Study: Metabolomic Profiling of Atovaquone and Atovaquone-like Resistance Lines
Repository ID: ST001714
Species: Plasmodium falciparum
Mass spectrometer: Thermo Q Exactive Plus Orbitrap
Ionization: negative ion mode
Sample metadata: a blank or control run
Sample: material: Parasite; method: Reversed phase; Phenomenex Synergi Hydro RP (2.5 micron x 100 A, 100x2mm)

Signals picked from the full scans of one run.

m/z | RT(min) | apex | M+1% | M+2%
244.119 | 15.15 | 6.3e4 | - | -
360.239 | 15.15 | 5.6e4 | - | -
260.150 | 15.16 | 2.5e5 | 17 | -
357.276 | 15.16 | 2.4e5 | - | -
244.192 | 15.16 | 2.4e5 | 19 | -
200.093 | 15.16 | 2.4e5 | - | -
403.281 | 15.16 | 1.4e5 | - | -
709.537 | 15.16 | 1.3e5 | 42 | -
165.041 | 15.16 | 1.2e5 | - | -
289.177 | 15.16 | 1.1e5 | - | -
290.161 | 15.16 | 8.1e4 | - | -
594.328 | 15.16 | 6.6e4 | - | -
335.099 | 15.16 | 6.4e4 | - | -
297.254 | 15.16 | 6.1e4 | - | -
401.302 | 15.16 | 5.8e4 | - | -
337.187 | 15.16 | 5.8e4 | - | -
493.292 | 15.16 | 5.0e4 | - | -
296.223 | 15.17 | 1.7e5 | - | -
301.249 | 15.17 | 1.4e5 | - | -
225.062 | 15.17 | 9.8e4 | - | -
225.113 | 15.18 | 2.7e5 | 14 | -
314.197 | 15.18 | 5.7e4 | - | -
188.129 | 15.19 | 6.7e4 | - | -
295.203 | 15.19 | 5.9e4 | - | -
245.150 | 15.19 | 5.7e4 | - | -
296.187 | 15.20 | 2.0e5 | - | -
168.103 | 15.21 | 3.3e5 | - | -
415.354 | 15.21 | 2.6e5 | - | -
397.307 | 15.21 | 1.5e5 | - | -
482.239 | 15.21 | 1.4e5 | 30 | -
227.090 | 15.21 | 1.3e5 | - | -
138.092 | 15.21 | 1.1e5 | - | -
241.156 | 15.21 | 9.8e4 | - | -
256.119 | 15.21 | 8.7e4 | - | -
246.135 | 15.21 | 7.4e4 | - | -
373.307 | 15.21 | 5.9e4 | - | -
275.202 | 15.21 | 5.5e4 | - | -
238.108 | 15.21 | 5.2e4 | - | -
272.150 | 15.22 | 1.9e5 | - | -
282.208 | 15.22 | 1.7e5 | - | -
215.176 | 15.22 | 1.4e5 | - | -
330.265 | 15.22 | 8.3e4 | - | -
284.991 | 15.22 | 5.5e4 | - | -
406.281 | 15.23 | 1.1e5 | - | -
287.198 | 15.24 | 3.5e5 | 16 | -
411.396 | 15.24 | 2.7e5 | 31 | -
212.093 | 15.24 | 1.6e5 | - | -
273.182 | 15.24 | 1.6e5 | - | -
210.150 | 15.24 | 1.3e5 | - | -
258.207 | 15.24 | 1.1e5 | - | -
302.197 | 15.24 | 1.0e5 | - | -
288.145 | 15.24 | 1.0e5 | - | -
315.229 | 15.24 | 6.9e4 | - | -
416.357 | 15.24 | 6.6e4 | - | -
387.287 | 15.24 | 6.6e4 | - | -
331.261 | 15.24 | 5.9e4 | - | -
146.090 | 15.25 | 3.4e5 | - | -
230.140 | 15.25 | 2.5e5 | 15 | -
302.161 | 15.25 | 2.3e5 | - | -
200.166 | 15.25 | 1.9e5 | - | -
171.103 | 15.25 | 1.8e5 | - | -
208.134 | 15.25 | 1.5e5 | - | -
204.124 | 15.25 | 1.0e5 | - | -
305.023 | 15.25 | 1.0e5 | - | -
540.281 | 15.25 | 1.0e5 | 27 | -
234.135 | 15.25 | 1.0e5 | - | -
173.129 | 15.25 | 8.8e4 | - | -
117.056 | 15.25 | 8.7e4 | - | -
292.177 | 15.25 | 8.5e4 | - | -
140.108 | 15.25 | 8.5e4 | - | -
227.177 | 15.25 | 8.5e4 | - | -
251.051 | 15.25 | 8.4e4 | - | -
359.255 | 15.25 | 7.0e4 | - | -
281.224 | 15.25 | 6.6e4 | - | -
216.160 | 15.25 | 6.5e4 | - | -
119.035 | 15.25 | 6.2e4 | - | -
209.004 | 15.25 | 6.2e4 | - | -
233.155 | 15.25 | 6.2e4 | - | -
327.038 | 15.25 | 6.0e4 | - | -
391.310 | 15.25 | 5.9e4 | - | -
259.203 | 15.25 | 5.6e4 | - | -
326.158 | 15.25 | 5.5e4 | - | -
306.192 | 15.25 | 5.5e4 | - | -
116.972 | 15.25 | 5.3e4 | - | -
331.224 | 15.25 | 5.0e4 | - | -
275.169 | 15.26 | 2.6e5 | - | -
334.224 | 15.26 | 1.1e5 | - | -
473.413 | 15.26 | 8.1e4 | - | -
497.239 | 15.26 | 5.3e4 | - | -
150.002 | 15.27 | 6.5e4 | - | -
461.360 | 15.27 | 5.2e4 | - | -
203.093 | 15.28 | 1.4e5 | - | -
212.129 | 15.28 | 1.3e5 | - | -
282.148 | 15.28 | 1.0e5 | - | -
234.970 | 15.28 | 6.8e4 | - | -
181.087 | 15.29 | 1.5e5 | - | -
284.223 | 15.29 | 1.1e5 | - | -
213.113 | 15.29 | 9.4e4 | - | -
318.192 | 15.29 | 8.2e4 | - | -
443.349 | 15.29 | 7.3e4 | - | -
241.085 | 15.29 | 6.3e4 | - | -
374.255 | 15.30 | 2.4e5 | - | -
276.199 | 15.30 | 2.3e5 | - | -
332.208 | 15.30 | 1.7e5 | - | -
125.097 | 15.30 | 1.4e5 | - | -
297.218 | 15.30 | 1.3e5 | - | -
299.234 | 15.30 | 1.0e5 | - | -
330.192 | 15.30 | 6.7e4 | - | -
289.213 | 15.30 | 6.2e4 | - | -
256.192 | 15.30 | 6.2e4 | - | -
220.119 | 15.30 | 5.7e4 | - | -
473.239 | 15.31 | 9.8e4 | - | -
300.218 | 15.32 | 7.1e4 | - | -
202.145 | 15.32 | 6.2e4 | - | -
314.234 | 15.34 | 1.4e5 | - | -
455.154 | 15.34 | 6.3e4 | - | -
128.072 | 15.34 | 4.9e4 | - | -
359.135 | 15.35 | 1.4e5 | - | -
445.081 | 15.35 | 5.7e4 | - | -
376.125 | 15.35 | 5.5e4 | - | -
349.106 | 15.36 | 2.1e5 | 17 | 34
266.213 | 15.36 | 2.1e5 | - | -
149.061 | 15.36 | 2.0e5 | - | -
113.097 | 15.36 | 1.8e5 | - | -
194.989 | 15.36 | 9.1e4 | - | -
201.113 | 15.36 | 7.9e4 | - | -
230.176 | 15.37 | 3.2e5 | - | -
228.124 | 15.37 | 1.9e5 | - | -
258.171 | 15.37 | 1.6e5 | - | -
155.002 | 15.37 | 1.4e5 | - | -
128.108 | 15.37 | 1.1e5 | - | -
357.073 | 15.37 | 6.7e4 | - | -
205.105 | 15.37 | 5.8e4 | - | -
316.177 | 15.37 | 5.4e4 | - | -
496.255 | 15.37 | 5.4e4 | - | -
234.098 | 15.37 | 5.4e4 | - | -
225.161 | 15.37 | 4.9e4 | - | -
173.118 | 15.38 | 1.2e5 | - | -
163.039 | 15.38 | 9.1e4 | - | -
343.260 | 15.38 | 8.6e4 | - | -
247.155 | 15.38 | 8.1e4 | - | -
158.119 | 15.39 | 3.3e5 | 9 | -
191.073 | 15.39 | 3.0e5 | - | -
289.166 | 15.39 | 2.5e5 | - | -
222.150 | 15.39 | 2.1e5 | 14 | -
229.144 | 15.39 | 6.0e4 | - | -
139.076 | 15.39 | 5.5e4 | - | -
224.129 | 15.41 | 3.3e5 | 13 | -
212.166 | 15.41 | 2.5e5 | 14 | -
276.182 | 15.41 | 2.0e5 | - | -
227.093 | 15.41 | 1.5e5 | - | -
211.098 | 15.41 | 1.2e5 | - | -
288.218 | 15.41 | 1.1e5 | - | -
197.082 | 15.41 | 7.8e4 | - | -
183.066 | 15.41 | 6.4e4 | - | -
291.201 | 15.41 | 5.2e4 | - | -
209.080 | 15.42 | 1.1e5 | - | -
250.181 | 15.42 | 8.2e4 | - | -
161.043 | 15.42 | 7.1e4 | - | -
169.098 | 15.42 | 6.7e4 | - | -
275.150 | 15.44 | 7.3e4 | - | -
182.010 | 15.45 | 1.0e5 | - | -
301.213 | 15.45 | 9.3e4 | - | -
178.977 | 15.45 | 5.0e4 | - | -
298.239 | 15.46 | 1.5e5 | 21 | -
215.093 | 15.46 | 9.2e4 | - | -
284.151 | 15.46 | 7.6e4 | - | -
368.242 | 15.46 | 7.2e4 | - | -
270.135 | 15.46 | 6.9e4 | - | -
214.145 | 15.47 | 3.4e5 | 13 | -
515.406 | 15.47 | 1.4e5 | 29 | -
206.155 | 15.47 | 1.3e5 | - | -
154.087 | 15.47 | 1.3e5 | - | -
179.035 | 15.47 | 1.1e5 | - | -
183.103 | 15.47 | 7.9e4 | - | -
196.098 | 15.47 | 6.4e4 | - | -
147.047 | 15.47 | 6.1e4 | - | -
252.091 | 15.47 | 6.0e4 | - | -
202.113 | 15.47 | 5.4e4 | - | -
228.197 | 15.48 | 2.9e5 | 13 | -
203.110 | 15.48 | 2.0e5 | - | -
348.257 | 15.48 | 1.8e5 | 18 | 20
391.267 | 15.48 | 1.6e5 | - | -
265.127 | 15.48 | 1.1e5 | - | -
190.077 | 15.48 | 8.0e4 | - | -
342.246 | 15.48 | 6.0e4 | - | -
387.323 | 15.48 | 5.7e4 | - | -
238.145 | 15.48 | 5.6e4 | - | -
448.364 | 15.48 | 5.4e4 | - | -
355.140 | 15.48 | 5.0e4 | - | -
392.264 | 15.49 | 3.6e5 | 15 | -
221.139 | 15.49 | 1.0e5 | - | -
301.177 | 15.49 | 6.7e4 | - | -
243.124 | 15.49 | 6.4e4 | - | -
371.291 | 15.49 | 6.1e4 | - | -
266.153 | 15.50 | 1.6e5 | - | -
255.171 | 15.50 | 8.7e4 | - | -
210.114 | 15.50 | 8.1e4 | - | -
247.119 | 15.50 | 5.9e4 | - | -
264.131 | 15.50 | 5.2e4 | - | -
